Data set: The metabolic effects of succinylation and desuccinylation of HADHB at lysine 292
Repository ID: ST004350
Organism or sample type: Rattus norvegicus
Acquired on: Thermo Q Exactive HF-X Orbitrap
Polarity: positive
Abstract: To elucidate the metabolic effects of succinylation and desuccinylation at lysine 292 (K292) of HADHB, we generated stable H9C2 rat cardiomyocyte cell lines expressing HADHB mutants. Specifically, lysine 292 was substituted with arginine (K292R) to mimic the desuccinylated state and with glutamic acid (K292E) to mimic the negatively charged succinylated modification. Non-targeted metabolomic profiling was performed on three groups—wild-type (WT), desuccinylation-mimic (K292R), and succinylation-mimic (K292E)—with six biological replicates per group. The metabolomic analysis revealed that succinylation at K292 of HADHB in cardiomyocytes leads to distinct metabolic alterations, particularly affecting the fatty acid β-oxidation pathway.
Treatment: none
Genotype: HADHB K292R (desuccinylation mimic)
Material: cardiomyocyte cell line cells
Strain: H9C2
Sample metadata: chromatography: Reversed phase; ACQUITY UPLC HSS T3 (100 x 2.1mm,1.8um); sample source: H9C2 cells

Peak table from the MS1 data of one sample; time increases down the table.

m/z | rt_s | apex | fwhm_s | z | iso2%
223.0963 | 373 | 9.9e5 | 9 | - | -
222.1488 | 373 | 8.5e5 | 3 | - | -
536.2448 | 373 | 7.8e5 | 5 | - | -
241.1044 | 373 | 7.6e5 | 11 | - | -
344.2625 | 374 | 2.1e6 | 36 | - | -
374.3641 | 374 | 8.3e5 | 11 | - | -
142.1225 | 374 | 7.7e5 | 12 | - | -
258.2795 | 375 | 4.4e6 | 10 | - | -
583.3252 | 375 | 2.0e6 | 15 | - | -
274.1844 | 375 | 1.6e6 | 11 | - | -
627.5377 | 375 | 1.1e6 | 15 | - | -
277.1790 | 375 | 9.9e5 | 13 | - | -
150.0269 | 375 | 9.0e5 | 16 | - | -
136.9403 | 376 | 1.3e6 | 23 | - | -
317.2684 | 376 | 1.1e6 | 8 | - | -
221.1899 | 376 | 1.1e6 | 10 | - | -
303.1743 | 376 | 8.6e6 | 5 | 1 | -
527.3211 | 376 | 3.4e6 | 25 | - | -
322.2580 | 376 | 3.3e6 | 5 | - | -
327.2144 | 376 | 3.3e6 | 5 | - | -
305.2328 | 376 | 2.5e6 | 5 | - | -
252.9971 | 376 | 2.3e6 | 5 | - | -
115.0868 | 376 | 2.1e6 | 92 | - | -
793.5909 | 376 | 2.0e6 | 10 | - | -
223.1697 | 376 | 1.5e6 | 27 | - | -
83.0667 | 376 | 1.2e6 | 10 | - | -
253.2160 | 376 | 9.6e5 | 5 | - | -
311.1857 | 376 | 8.8e5 | 5 | - | -
242.2481 | 376 | 8.3e5 | 6 | - | -
340.2927 | 376 | 7.4e5 | 8 | - | -
331.0019 | 377 | 9.4e6 | 6 | 1 | 10
436.2274 | 377 | 7.4e6 | 5 | - | -
231.1380 | 377 | 4.1e6 | 5 | - | -
251.0000 | 377 | 3.7e6 | 8 | - | -
825.6332 | 377 | 2.7e6 | 7 | - | -
249.1492 | 377 | 2.3e6 | 5 | - | -
410.3108 | 377 | 2.2e6 | 7 | - | -
295.2278 | 377 | 2.1e6 | 28 | - | -
242.2842 | 377 | 1.6e6 | 25 | - | -
440.3587 | 377 | 1.3e6 | 9 | - | -
153.1275 | 377 | 1.2e6 | 16 | - | -
146.0812 | 377 | 1.1e6 | 21 | - | -
183.1743 | 377 | 9.4e5 | 5 | - | -
147.0804 | 378 | 4.3e6 | 5 | - | -
484.3484 | 378 | 1.3e6 | 3 | - | -
289.2378 | 378 | 1.1e6 | 10 | - | -
544.3403 | 378 | 1.0e6 | 19 | - | -
350.2901 | 379 | 2.0e6 | 15 | - | -
742.5323 | 379 | 1.5e6 | 18 | - | -
235.1330 | 379 | 1.5e6 | 6 | - | -
529.3141 | 379 | 1.3e6 | 13 | - | -
277.2162 | 379 | 1.3e6 | 28 | - | -
510.3540 | 379 | 9.9e5 | 13 | - | -
212.2011 | 379 | 3.1e6 | 4 | - | -
795.6108 | 379 | 1.5e6 | 5 | - | -
146.0187 | 379 | 1.4e6 | 22 | - | -
201.1480 | 379 | 1.1e6 | 4 | - | -
155.1068 | 379 | 9.4e5 | 13 | - | -
104.1124 | 379 | 6.4e5 | 10 | - | -
313.3220 | 380 | 2.8e6 | 12 | - | -
438.3476 | 380 | 2.6e6 | 10 | - | -
229.0861 | 380 | 2.3e6 | 5 | - | -
778.5685 | 380 | 2.0e6 | 13 | - | -
723.5196 | 380 | 1.9e6 | 16 | - | -
255.1951 | 380 | 1.7e6 | 6 | - | -
295.2605 | 380 | 1.0e6 | 6 | - | -
270.2788 | 380 | 9.6e5 | 8 | - | -
392.2886 | 380 | 9.2e5 | 8 | - | -
268.2633 | 380 | 8.9e5 | 4 | - | -
387.2901 | 380 | 8.0e5 | 8 | - | -
105.0703 | 381 | 8.0e6 | 10 | - | -
298.1375 | 381 | 6.9e6 | 6 | - | -
453.1881 | 381 | 3.8e6 | 4 | - | -
279.1231 | 381 | 3.4e6 | 7 | - | -
426.2617 | 381 | 2.3e6 | 4 | - | -
219.1378 | 381 | 2.2e6 | 4 | - | -
413.1950 | 381 | 2.0e6 | 6 | - | -
146.0963 | 381 | 2.0e6 | 7 | - | -
315.1429 | 381 | 1.8e6 | 3 | - | -
299.2578 | 381 | 1.8e6 | 11 | - | -
387.1924 | 381 | 1.6e6 | 4 | - | -
112.0508 | 381 | 1.3e6 | 8 | - | -
448.2313 | 382 | 7.5e6 | 6 | 1 | -
792.5839 | 382 | 5.7e6 | 11 | - | -
214.2532 | 382 | 5.2e6 | 10 | - | -
251.1463 | 382 | 5.0e6 | 5 | - | -
195.1379 | 382 | 3.9e6 | 5 | - | -
496.3412 | 382 | 3.4e6 | 16 | 1 | -
727.5469 | 382 | 2.3e6 | 7 | - | -
113.0965 | 382 | 1.5e6 | 8 | - | -
253.1432 | 382 | 1.2e6 | 7 | - | -
252.2686 | 382 | 1.1e6 | 4 | - | -
146.9805 | 382 | 1.0e6 | 5 | - | -
291.2527 | 382 | 9.8e5 | 5 | - | -
213.1852 | 382 | 9.8e5 | 4 | - | -
193.1228 | 382 | 9.1e5 | 7 | - | -
87.1771 | 382 | 8.0e5 | 4 | - | -
309.2067 | 382 | 7.8e5 | 7 | - | -
420.3414 | 382 | 3.5e6 | 4 | - | -
272.2956 | 382 | 3.4e6 | 11 | - | -
525.3044 | 382 | 3.2e6 | 20 | - | -
359.2599 | 382 | 1.6e6 | 5 | - | -
482.3626 | 382 | 1.5e6 | 26 | - | -
151.0756 | 382 | 1.3e6 | 9 | - | -
739.5439 | 382 | 1.1e6 | 6 | - | -
196.1415 | 382 | 1.0e6 | 5 | - | -
599.5040 | 382 | 9.6e5 | 8 | - | -
331.0935 | 383 | 5.0e6 | 6 | - | -
338.1964 | 383 | 4.5e6 | 6 | - | -
341.3055 | 383 | 3.5e6 | 34 | - | -
338.3419 | 383 | 3.0e6 | 25 | - | -
274.1448 | 383 | 1.9e6 | 4 | - | -
83.0500 | 383 | 1.8e6 | 9 | - | -
104.0624 | 383 | 1.4e6 | 4 | - | -
715.5736 | 383 | 1.4e6 | 4 | - | -
81.5074 | 383 | 1.3e6 | 11 | - | -
129.0549 | 383 | 1.3e6 | 8 | - | -
374.3628 | 383 | 1.0e6 | 5 | - | -
729.5213 | 383 | 9.4e5 | 7 | - | -
453.1653 | 384 | 9.8e6 | 5 | 1 | -
846.4441 | 384 | 9.1e6 | 4 | - | -
531.2743 | 384 | 9.0e6 | 4 | 1 | -
492.3064 | 384 | 5.5e6 | 7 | - | -
115.0544 | 384 | 4.2e6 | 5 | - | -
397.2011 | 384 | 4.1e6 | 4 | - | -
117.0703 | 384 | 3.5e6 | 5 | - | -
103.8003 | 384 | 3.3e6 | 5 | - | -
132.0811 | 384 | 3.1e6 | 4 | - | -
295.1182 | 384 | 2.9e6 | 5 | - | -
769.5864 | 384 | 2.9e6 | 6 | - | -
719.5353 | 384 | 2.4e6 | 15 | - | -
795.5987 | 384 | 2.2e6 | 13 | - | -
103.8047 | 384 | 2.1e6 | 6 | - | -
328.3204 | 384 | 1.6e6 | 24 | - | -
550.3890 | 384 | 1.5e6 | 26 | - | -
103.0545 | 384 | 1.4e6 | 8 | - | -
746.4904 | 384 | 1.0e6 | 14 | - | -
104.0516 | 384 | 1.0e6 | 3 | - | -
118.0652 | 385 | 7.9e6 | 10 | - | -
371.2192 | 385 | 3.4e6 | 13 | - | -
339.2906 | 385 | 3.3e6 | 37 | - | -
480.3084 | 385 | 2.7e6 | 22 | - | -
763.5941 | 385 | 2.2e6 | 15 | - | -
473.2652 | 385 | 2.0e6 | 4 | - | -
144.0806 | 385 | 1.8e6 | 7 | - | -
741.5234 | 385 | 1.7e6 | 10 | - | -
294.1007 | 385 | 1.7e6 | 4 | - | -
343.7868 | 385 | 1.6e6 | 27 | - | -
120.1021 | 385 | 1.5e6 | 25 | - | -
108.0573 | 385 | 1.3e6 | 4 | - | -
295.1897 | 385 | 1.3e6 | 8 | - | -
137.0961 | 385 | 9.9e5 | 28 | - | -
256.2264 | 385 | 7.9e6 | 6 | - | -
299.1493 | 385 | 6.4e6 | 5 | - | -
676.5492 | 385 | 2.4e6 | 10 | - | -
730.5907 | 385 | 2.2e6 | 7 | - | -
95.0608 | 385 | 1.9e6 | 78 | - | -
267.1585 | 385 | 1.6e6 | 7 | - | -
416.2485 | 385 | 1.4e6 | 11 | - | -
717.5983 | 386 | 8.9e6 | 25 | - | -
749.5303 | 386 | 8.0e6 | 29 | - | -
186.1854 | 386 | 6.7e6 | 5 | - | -
647.3160 | 386 | 6.7e6 | 3 | 1 | -
151.0325 | 386 | 4.1e6 | 4 | - | -
288.2528 | 386 | 2.4e6 | 5 | - | -
550.2643 | 386 | 2.1e6 | 5 | - | -
252.1231 | 386 | 1.7e6 | 6 | - | -
616.4641 | 386 | 1.2e6 | 4 | - | -
161.1325 | 386 | 1.1e6 | 10 | - | -
127.1117 | 386 | 9.0e5 | 7 | - | -
431.0691 | 386 | 9.0e5 | 10 | - | -
270.1481 | 386 | 8.6e5 | 3 | - | -
794.5999 | 387 | 6.0e6 | 4 | - | -
284.2955 | 387 | 3.2e6 | 7 | - | -
208.2065 | 387 | 2.9e6 | 6 | - | -
221.1541 | 387 | 2.6e6 | 6 | - | -
251.2009 | 387 | 1.9e6 | 14 | - | -
740.5272 | 387 | 1.9e6 | 16 | - | -
101.0715 | 387 | 1.9e6 | 31 | - | -
106.0656 | 387 | 1.7e6 | 10 | - | -
249.2332 | 387 | 1.5e6 | 4 | - | -
130.0865 | 387 | 1.5e6 | 8 | - | -
120.0812 | 387 | 1.4e6 | 32 | - | -
125.0000 | 387 | 1.3e6 | 13 | - | -
640.1625 | 387 | 1.2e6 | 5 | - | -
83.0862 | 387 | 1.1e6 | 6 | - | -
183.1422 | 387 | 1.0e6 | 13 | - | -
267.1954 | 387 | 9.5e5 | 3 | - | -
302.3064 | 388 | 8.9e6 | 8 | - | -
125.0961 | 388 | 7.5e6 | 6 | - | -
268.2273 | 388 | 6.9e6 | 5 | - | -
151.0969 | 388 | 5.5e6 | 5 | - | -
105.0426 | 388 | 5.4e6 | 47 | - | -
291.2432 | 388 | 5.3e6 | 5 | - | -
121.1013 | 388 | 4.5e6 | 7 | - | -
518.3241 | 388 | 3.4e6 | 7 | - | -
151.1482 | 388 | 2.6e6 | 6 | - | -
293.2107 | 388 | 1.2e6 | 10 | - | -
230.2115 | 388 | 1.0e6 | 4 | - | -
466.3294 | 388 | 8.7e6 | 42 | - | -
